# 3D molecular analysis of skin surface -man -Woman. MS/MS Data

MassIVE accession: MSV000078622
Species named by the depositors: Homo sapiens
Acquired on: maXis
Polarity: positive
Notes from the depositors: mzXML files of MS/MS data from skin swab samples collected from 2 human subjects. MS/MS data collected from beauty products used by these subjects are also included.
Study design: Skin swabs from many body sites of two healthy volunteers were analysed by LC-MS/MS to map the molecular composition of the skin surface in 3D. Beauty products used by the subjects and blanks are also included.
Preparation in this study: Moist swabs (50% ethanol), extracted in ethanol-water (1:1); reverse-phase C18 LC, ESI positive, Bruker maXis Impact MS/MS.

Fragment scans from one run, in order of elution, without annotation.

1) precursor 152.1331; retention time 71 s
strong (>30%): 125.0521 117.0896 132.0417 135.1039 123.0039 118.0962 116.0498 110.0085 116.0091
medium (5-30%): 134.0529 96.0343 87.0286 134.0137 141.0487 150.0133

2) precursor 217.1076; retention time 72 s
strong (>30%): 173.0526 157.0818 176.9324 191.0594 112.9921 180.1414 129.9789 179.0188 215.0418

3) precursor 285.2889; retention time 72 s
strong (>30%): 221.1272 185.1593 224.9905 239.1507 247.2400 113.0598 227.0067 163.1445 181.1550 265.2462 225.2174 244.2300 207.1412 167.1720 256.2277 223.9680

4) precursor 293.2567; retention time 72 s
strong (>30%): 157.0823
medium (5-30%): 158.0874 140.1065 273.2210 236.0407 161.1408 154.0738 101.0172 161.1352 216.9602 251.1412 159.0883 207.0238 248.9701 235.0238 184.0725 154.9073 219.0255 219.0609 235.1337 119.0311 160.1317 254.0538
weak (<5%): 238.0719 189.0240 235.1062

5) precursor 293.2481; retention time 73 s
strong (>30%): 157.0828
medium (5-30%): 160.1336 142.1197 158.0861 274.2190 249.0838 234.8958 235.0283 277.2065 275.2256 234.1218 244.9738 205.1528 273.2147 248.0542 291.2242 248.1044 143.1194
weak (<5%): 290.0468 157.1318 160.1794

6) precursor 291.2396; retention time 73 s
strong (>30%): 157.0818
medium (5-30%): 160.1341 273.2191 158.0846 272.2036 154.0763 218.0461 250.9804 143.1289 273.2485 158.1213 253.1919 235.1124 289.1224 130.9744 106.0338
weak (<5%): 140.1004 142.1225 289.2341 274.3021 157.1917

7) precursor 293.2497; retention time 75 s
strong (>30%): 157.0816 160.1314
medium (5-30%): 273.2180 141.1103 234.0366 189.0181 159.1160 233.0696 252.9830 254.9077 105.0669 220.1786 203.1060 142.1237 191.8717 236.0378 253.9714 140.1028 249.0613 291.1697 216.9838 217.2388 217.8552 217.0131
weak (<5%): 261.7644

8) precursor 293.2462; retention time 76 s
strong (>30%): 157.0831 160.1313 273.2214 293.2442
medium (5-30%): 140.1061 161.1331 274.2202 158.0886 291.2274 227.9585 200.0834 235.1006 102.0862 276.1115 161.0195 242.8860 191.1368 158.1314 290.0948 206.9899 209.1224
weak (<5%): 143.1673

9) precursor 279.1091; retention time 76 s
strong (>30%): 219.0543 263.1413 237.1185 172.9613
medium (5-30%): 216.9900 131.0043 179.1737 237.0603 162.0133 205.0136 191.0268 187.0027 207.0271 237.8821 182.0000 156.9875 191.8059 173.7867 177.0095 219.1497

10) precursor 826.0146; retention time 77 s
strong (>30%): 469.9148 245.9064 559.9197 358.9037 693.9409 570.8536 357.9431 247.8886 597.8793 641.9849 331.0291 761.6722 648.8243 741.8469 397.8036 320.9201 337.8958 581.9351 613.7370 501.2034 806.0398 568.8444 694.0143 502.0412 328.9652 459.2615 757.8878
medium (5-30%): 479.7440

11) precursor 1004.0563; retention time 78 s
strong (>30%): 943.9882 944.0502
medium (5-30%): 157.0885 990.1453 741.4200 188.0903 656.8224 738.9352 786.3122 940.5490 711.0872 487.9777 815.3495 700.9731 944.1161 944.9904 747.9468 972.2324 946.0553 894.0169 805.7587 982.0911 904.7760 652.9220 941.9836 802.5199 943.8289 949.4060

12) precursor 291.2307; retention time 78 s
strong (>30%): 160.1334 157.0825 273.2177
medium (5-30%): 215.1039 142.1242 159.0864 207.0246 140.1031 160.1649 158.0841 235.0491 289.0964 286.2043
